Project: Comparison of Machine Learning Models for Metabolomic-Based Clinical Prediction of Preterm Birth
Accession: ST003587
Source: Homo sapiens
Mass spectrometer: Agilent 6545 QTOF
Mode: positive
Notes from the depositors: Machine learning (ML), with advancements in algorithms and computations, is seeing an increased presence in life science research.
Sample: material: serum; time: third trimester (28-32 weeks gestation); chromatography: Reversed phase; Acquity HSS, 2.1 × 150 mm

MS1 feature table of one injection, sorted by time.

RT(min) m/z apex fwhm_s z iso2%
10.44 633.926 1.6e3 14 1 -
10.44 513.244 8.3e2 4 - -
10.44 781.526 3.4e3 11 1 -
10.44 440.356 3.4e3 4 1 -
10.44 480.343 1.9e3 5 1 -
10.45 519.331 4.6e3 14 - -
10.45 291.252 1.9e3 4 - -
10.45 247.226 1.6e3 4 - -
10.45 502.325 1.1e3 4 1 -
10.45 308.278 2.1e3 4 1 -
10.45 636.404 1.6e3 14 - -
10.45 399.780 9.1e2 14 2 -
10.45 533.148 7.4e2 3 - -
10.46 396.330 2.5e3 4 1 -
10.46 402.759 1.2e3 13 - -
10.46 451.228 1.1e3 3 - -
10.47 519.832 2.4e3 14 - -
10.47 352.304 2.4e3 4 1 -
10.47 335.278 1.5e3 4 - -
10.47 636.905 1.2e3 13 - -
10.48 516.853 3.6e3 14 1 -
10.48 402.257 2.7e3 14 1 -
10.48 545.378 1.5e3 3 1 -
10.48 634.427 1.1e3 14 - -
10.49 508.336 9.1e2 14 - -
10.49 331.223 1.2e3 9 - -
10.49 418.739 1.1e3 3 2 -
10.50 199.093 2.5e3 4 2 -
10.50 178.580 1.1e3 4 - -
10.50 497.242 8.0e2 3 - -
10.50 459.293 3.9e3 3 1 7
10.50 249.124 1.5e3 4 2 -
10.50 361.130 1.2e3 3 - -
10.50 503.257 1.2e3 3 - -
10.50 165.054 1.1e3 4 - -
10.50 570.377 1.1e3 3 1 -
10.50 441.283 8.5e2 4 - -
10.51 277.179 4.2e3 4 1 -
10.51 203.106 4.1e3 4 1 -
10.51 57.069 1.8e3 4 - -
10.51 175.111 1.3e3 4 - -
10.51 259.063 1.3e3 4 - -
10.51 318.062 1.2e3 4 - -
10.51 300.089 1.0e3 4 - -
10.51 367.147 1.2e3 4 - -
10.51 498.321 1.0e3 12 - -
10.52 614.892 1.7e3 12 2 -
10.53 497.318 5.1e3 12 2 -
10.53 494.840 4.5e3 12 2 -
10.53 486.326 7.5e2 12 - -
10.53 492.362 9.3e2 12 - -
10.54 614.391 2.5e3 12 1 -
10.55 611.913 2.2e3 11 2 -
10.55 547.379 2.1e3 8 - -
10.56 738.503 1.4e3 10 - -
10.56 380.244 9.4e2 11 - -
10.57 313.213 9.4e2 8 - -
10.58 737.500 3.9e3 10 - -
10.58 732.544 1.4e3 11 - -
10.58 510.353 9.3e2 5 1 -
10.60 315.228 8.1e2 4 - -
10.61 298.346 1.1e3 67 - -
10.62 592.879 1.7e3 13 - -
10.62 589.900 2.7e3 12 1 -
10.62 365.135 2.2e3 8 - -
10.63 140.951 1.5e3 70 - -
10.63 317.208 1.4e3 4 - -
10.64 475.304 5.4e3 12 2 -
10.64 472.827 4.3e3 12 1 -
10.64 592.378 3.0e3 13 1 -
10.64 399.198 1.8e3 4 1 -
10.64 405.260 7.3e2 3 - -
10.65 361.233 8.3e2 4 - -
10.65 236.164 4.1e3 4 1 -
10.66 444.307 1.1e3 3 1 -
10.66 470.349 9.0e2 11 - -
10.66 277.179 4.0e3 4 1 -
10.66 178.580 2.5e3 4 2 -
10.66 590.401 1.6e3 13 - -
10.66 464.311 1.5e3 7 1 -
10.66 199.093 1.4e3 4 2 -
10.66 262.143 1.3e3 4 - -
10.66 587.422 8.0e2 9 - -
10.66 101.950 8.0e2 42 - -
10.67 473.328 2.1e3 13 - -
10.70 283.223 2.0e3 6 1 -
10.70 465.280 7.7e2 4 - -
10.71 688.518 1.2e3 10 1 -
10.71 311.197 1.7e3 7 - -
10.71 684.959 8.1e2 15 2 -
10.72 124.964 1.2e3 115 - -
10.72 567.887 3.2e3 12 2 -
10.72 693.474 3.1e3 9 1 -
10.72 687.437 8.1e2 15 1 -
10.73 570.866 2.1e3 13 2 -
10.74 503.353 8.3e2 7 - -
10.74 453.291 4.8e3 12 - -
10.75 570.364 3.7e3 13 1 -
10.75 508.374 1.5e3 5 - -
10.76 453.793 2.1e3 12 2 -
10.76 327.249 1.7e3 18 - -
10.76 373.234 7.4e2 5 - -
10.76 450.814 3.5e3 11 2 -
10.77 371.275 1.2e3 12 - -
10.77 883.594 9.3e2 11 - -
10.77 354.263 8.1e2 4 - -
10.78 326.231 8.8e2 4 - -
10.79 281.171 1.3e3 6 - -
10.80 665.425 1.3e3 12 - -
10.81 548.353 3.7e3 12 1 -
10.81 546.375 1.9e3 12 - -
10.81 157.083 1.3e3 79 - -
10.82 567.348 1.8e3 5 - -
10.83 548.853 2.2e3 12 - -
10.83 662.947 1.2e3 14 2 -
10.85 545.874 3.1e3 13 1 -
10.85 295.166 9.5e2 4 - -
10.85 409.197 2.6e3 4 1 -
10.85 665.926 8.0e2 12 - -
10.86 91.007 1.3e3 115 - -
10.87 643.913 1.0e3 15 - -
10.87 649.448 1.8e3 10 - -
10.88 431.278 3.1e3 12 2 -
10.88 428.801 1.9e3 12 2 -
10.89 379.187 4.5e3 3 1 -
10.89 640.934 1.4e3 12 1 -
10.89 644.492 8.4e2 11 - -
10.90 643.412 1.4e3 14 1 -
10.91 354.262 1.4e3 3 - -
10.91 389.264 8.2e2 7 - -
10.91 326.231 1.3e3 3 - -
10.91 269.246 9.5e2 4 - -
10.92 309.205 1.5e3 3 - -
10.92 319.223 1.2e3 9 - -
10.92 329.207 9.8e2 5 - -
10.92 834.612 7.4e2 9 1 -
10.92 69.994 5.2e3 114 - -
10.92 339.156 2.8e3 4 1 37
10.92 490.335 1.3e3 3 1 -
10.92 695.396 8.1e2 3 1 -
10.93 839.568 1.3e3 11 - -
10.93 526.338 3.5e3 14 1 -
10.93 523.861 3.2e3 12 - -
10.93 465.244 1.5e3 4 1 -
10.93 641.435 9.2e2 14 - -
10.95 526.840 1.9e3 13 - -
10.95 205.085 7.6e2 4 - -
10.96 579.291 2.9e3 4 1 -
10.96 324.216 2.4e3 5 1 -
10.96 524.363 1.8e3 14 2 -
10.97 409.197 2.0e3 5 1 -
10.98 411.092 1.3e3 4 - -
10.99 521.383 7.4e2 13 2 -
11.00 618.921 1.6e3 13 2 -
11.01 70.991 2.1e3 107 - -
11.01 621.399 1.7e3 13 2 -
11.01 315.228 1.6e3 8 - -
11.03 379.186 5.4e3 6 1 -
11.03 409.265 1.8e3 11 - -
11.03 795.542 1.4e3 11 1 -
11.03 309.205 1.3e3 4 - -
11.03 502.349 1.5e3 13 - -
11.04 547.379 9.3e2 5 1 -
11.05 353.207 1.9e3 4 1 -
11.05 504.827 1.8e3 12 - -
11.05 354.262 1.0e3 4 - -
11.05 409.767 7.8e2 10 - -
11.07 498.398 1.1e3 4 1 -
11.08 503.353 1.6e3 5 - -
11.08 505.329 7.5e2 12 - -
11.09 327.228 3.7e3 4 1 -
11.09 331.222 1.2e3 6 - -
11.09 454.372 9.5e2 4 - -
11.10 504.325 3.1e3 13 - -
11.10 501.848 2.8e3 14 - -
11.10 459.327 2.8e3 4 1 -
11.10 599.385 1.9e3 14 1 -
11.10 605.421 9.0e2 9 - -
11.11 596.908 1.7e3 13 2 -
11.11 201.975 9.6e2 76 - -
11.12 415.301 4.4e3 4 1 -
11.12 599.887 1.2e3 11 - -
11.13 186.583 1.6e3 4 2 -
11.13 166.070 8.9e2 3 - -
11.13 410.346 8.0e2 4 - -
11.13 252.159 7.4e2 3 - -
11.14 366.319 8.2e2 4 - -
11.17 581.364 1.2e3 7 1 -
11.18 482.814 1.4e3 11 - -
11.20 482.314 3.5e3 10 1 -
11.20 577.372 1.9e3 12 - -
11.20 361.176 1.5e3 6 - -
11.20 297.239 1.1e3 11 - -
11.22 480.336 1.3e3 13 2 -
11.23 751.515 1.4e3 10 - -
11.24 479.834 2.3e3 12 - -
11.24 577.874 1.2e3 11 - -
11.25 574.895 1.7e3 13 2 -
11.26 669.955 7.5e2 14 - -
11.28 349.176 1.0e3 4 - -
11.29 391.186 1.0e3 5 - -
11.31 609.338 2.2e3 3 1 -
11.32 439.188 1.3e3 4 1 42
11.32 479.260 9.1e2 6 - -
11.33 509.307 1.2e3 8 1 -
11.33 458.323 7.8e2 11 2 -
11.34 331.223 7.3e2 6 - -
11.34 555.861 1.1e3 12 2 -
11.35 321.238 9.2e2 5 - -
11.36 524.369 1.9e3 5 1 -
11.36 457.821 1.5e3 12 - -
11.37 460.299 1.8e3 12 2 -
11.38 552.882 1.8e3 14 2 -
11.38 555.359 1.8e3 13 - -
11.40 647.941 7.7e2 14 2 -
11.40 707.489 8.1e2 9 1 -
11.43 361.176 1.4e3 9 1 -
11.44 182.961 1.0e3 103 - -
11.44 650.419 9.0e2 13 - -
11.45 479.260 1.9e3 4 1 -
11.45 313.213 3.5e3 4 1 -
11.46 327.228 1.7e3 4 1 -
11.48 530.868 1.5e3 13 1 -
11.48 556.440 8.1e2 6 - -
11.49 561.396 8.4e2 6 1 -
11.49 435.808 8.9e2 10 2 -
11.50 533.346 1.6e3 13 2 -
11.50 531.370 1.0e3 13 - -
11.50 625.928 8.2e2 14 2 -
11.51 303.230 9.7e2 5 - -
11.51 353.172 8.2e2 4 - -
11.51 438.286 1.1e3 12 - -
11.51 517.369 8.2e2 6 - -
11.52 223.987 1.2e3 101 - -
11.52 325.212 2.5e3 5 1 -
11.52 743.395 1.0e3 4 1 -
11.52 628.406 8.8e2 12 2 -
11.54 512.413 8.3e2 6 1 -
11.54 473.343 9.6e2 6 - -
11.55 233.189 1.7e3 4 1 -
11.57 512.502 3.9e3 5 1 -
11.57 429.317 1.0e3 7 - -
11.62 511.333 1.3e3 12 - -
11.63 508.855 1.3e3 13 2 -
11.63 603.915 8.8e2 13 2 -
11.67 606.393 8.9e2 14 - -
11.68 511.835 7.6e2 12 - -
11.69 228.232 9.0e2 5 - -
11.70 311.217 9.4e2 4 - -
11.71 549.338 1.8e3 4 - -
11.72 493.275 2.2e3 3 1 -
11.73 581.902 9.0e2 12 - -
11.75 429.317 7.9e2 4 - -
11.75 487.341 8.5e2 12 - -
11.76 297.239 2.6e3 5 1 -
11.76 489.320 1.1e3 9 - -
11.77 315.228 2.1e3 4 1 -
11.77 385.291 1.1e3 4 - -
11.77 341.265 1.8e3 4 - -
11.78 111.116 2.1e3 4 - -
11.78 332.278 1.2e3 6 - -
11.78 304.247 9.5e2 3 - -
11.78 481.348 7.5e2 4 - -
11.79 199.169 3.0e3 3 - -
11.80 486.843 8.7e2 12 - -
11.83 313.233 1.4e3 4 1 -
11.84 359.150 8.1e2 3 - -
11.87 103.955 4.2e3 119 - -
11.91 466.533 2.3e3 7 1 -
11.92 335.150 1.5e3 4 1 36
11.93 559.889 7.4e2 11 - -
11.94 473.286 2.4e3 4 1 -
11.96 101.070 7.4e2 13 - -
11.97 540.533 4.0e3 7 - -
11.98 118.122 1.9e3 97 - -
11.99 311.254 3.3e3 7 1 -
12.00 355.280 1.9e3 8 1 -
12.01 541.536 1.6e3 6 1 -
12.03 509.380 4.0e3 3 1 -
12.03 489.353 3.0e3 4 1 -
12.03 497.283 8.0e2 3 - -
12.04 460.362 2.8e3 4 1 -
12.04 475.301 2.5e3 3 1 -
12.04 531.364 1.6e3 3 1 -
12.04 343.222 8.7e2 3 - -
12.04 463.337 7.8e2 4 - -
12.04 421.109 7.7e2 4 - -
12.04 432.330 3.0e3 3 1 -
12.04 226.951 2.6e3 4 - -
12.04 415.304 2.1e3 3 1 -
12.04 533.379 1.3e3 4 1 -
12.04 527.255 1.2e3 3 1 -
12.04 326.161 1.2e3 5 - -
12.04 511.335 1.0e3 3 1 -
12.04 491.368 9.4e2 4 1 -
12.04 397.293 8.8e2 3 - -
12.05 90.976 1.5e3 4 - -
12.05 487.338 1.5e3 4 1 -
12.05 575.410 8.0e2 6 - -
12.05 563.354 7.8e2 4 1 -
12.06 461.322 9.4e2 4 - -
12.06 537.338 1.5e3 3 1 -
12.06 795.484 8.5e2 4 1 -
12.07 507.364 1.0e3 4 - -
12.07 463.129 8.0e2 4 - -
12.07 485.111 3.3e3 3 1 22
12.07 475.337 1.2e3 5 - -
12.07 570.455 8.8e2 7 - -
12.08 531.379 9.7e2 5 - -
12.08 526.429 9.5e2 6 1 -
12.08 507.291 3.0e3 5 1 -
12.09 502.336 9.1e2 4 1 -
12.09 88.075 8.0e2 49 - -
12.10 530.367 9.8e2 4 - -
12.11 487.356 8.9e2 7 - -
12.13 443.332 1.3e3 7 - -
12.14 124.087 2.2e3 54 - -
12.15 123.091 3.2e3 259 - -
12.15 399.306 8.7e2 6 - -
12.17 100.075 8.1e2 88 - -
12.17 105.953 1.7e3 122 - -
12.21 373.210 4.1e3 4 1 -
12.21 329.246 3.6e3 3 1 -
12.22 441.199 1.0e3 5 - -
12.22 453.153 1.0e3 5 - -
12.23 563.353 2.9e3 5 1 -
12.24 509.379 1.3e3 4 1 -
12.25 520.579 9.4e2 10 - -
12.25 122.096 1.5e3 153 - -
12.26 352.177 5.2e3 5 1 36
12.26 311.149 2.0e3 5 1 36
12.29 357.238 1.4e3 4 1 -
12.31 91.504 4.0e3 139 - -
12.33 490.352 2.0e3 5 1 -
12.33 508.579 1.1e3 9 1 -
12.33 139.987 2.1e3 9 - -
12.34 809.500 2.6e3 3 1 -
12.34 462.320 8.3e2 5 - -
12.35 467.274 1.1e3 5 - -
12.36 305.246 4.9e3 3 1 -
12.36 349.210 3.0e3 3 1 -
12.36 515.369 8.9e2 5 - -
12.37 140.067 1.9e3 5 - -
12.37 417.197 1.2e3 4 - -
12.37 557.378 1.1e3 5 1 -
12.37 687.388 9.3e2 4 1 45
12.38 539.369 7.5e2 4 - -
12.38 429.153 2.1e3 5 1 39
12.38 485.321 8.8e2 4 - -
12.39 365.160 1.4e3 5 - -
12.40 568.564 1.4e3 8 1 -
12.40 535.395 3.3e3 5 1 -
12.41 114.956 1.3e3 6 - -
12.42 357.238 2.3e3 4 1 -
12.42 381.203 1.6e3 5 1 37
12.43 126.967 1.6e3 6 - -
12.43 521.308 8.0e2 5 - -
12.44 99.968 3.3e3 6 - -
12.44 140.995 2.5e3 5 - -
12.44 85.941 1.5e3 6 - -
12.44 84.945 8.9e2 5 - -
12.44 186.980 4.8e3 6 1 15
12.44 145.954 3.0e3 5 - -
12.44 115.964 1.6e3 6 - -
12.44 141.983 8.9e2 6 - -
12.45 100.956 2.6e3 6 - -
12.45 101.964 1.4e3 5 - -
12.45 142.991 9.8e2 6 - -
12.46 548.393 1.1e3 3 1 -
12.47 525.317 4.9e3 3 1 8
12.47 451.301 1.6e3 4 1 22
12.48 341.159 1.3e3 7 - -
12.49 507.364 1.6e3 4 1 -
12.49 343.220 1.5e3 4 1 -
12.49 581.376 7.7e2 4 - -
12.49 559.395 3.7e3 4 1 -
12.49 485.320 3.5e3 4 1 -
12.49 513.353 3.4e3 3 1 -
12.49 140.068 2.4e3 6 - -
12.49 511.335 2.3e3 4 1 -
12.49 90.976 1.8e3 5 - -
12.49 515.368 1.6e3 5 - -
12.49 461.322 1.6e3 3 - -
12.49 491.368 1.6e3 5 1 -
12.49 533.379 1.2e3 4 1 -
12.49 707.374 1.2e3 4 1 -
12.49 325.210 1.2e3 4 - -
12.49 425.134 1.0e3 3 - -
12.49 529.345 1.0e3 3 - -
12.49 398.263 9.6e2 3 - -
12.49 541.384 9.2e2 5 - -
12.49 539.367 8.8e2 4 1 -
12.49 473.140 8.3e2 5 - -
12.50 557.378 4.9e3 3 1 -
12.50 561.410 3.0e3 5 1 -
12.50 340.164 1.8e3 8 - -
12.50 579.359 1.0e3 4 1 -
12.50 407.149 9.5e2 7 - -
12.50 353.265 9.1e2 3 - -
12.50 475.337 9.1e2 4 - -
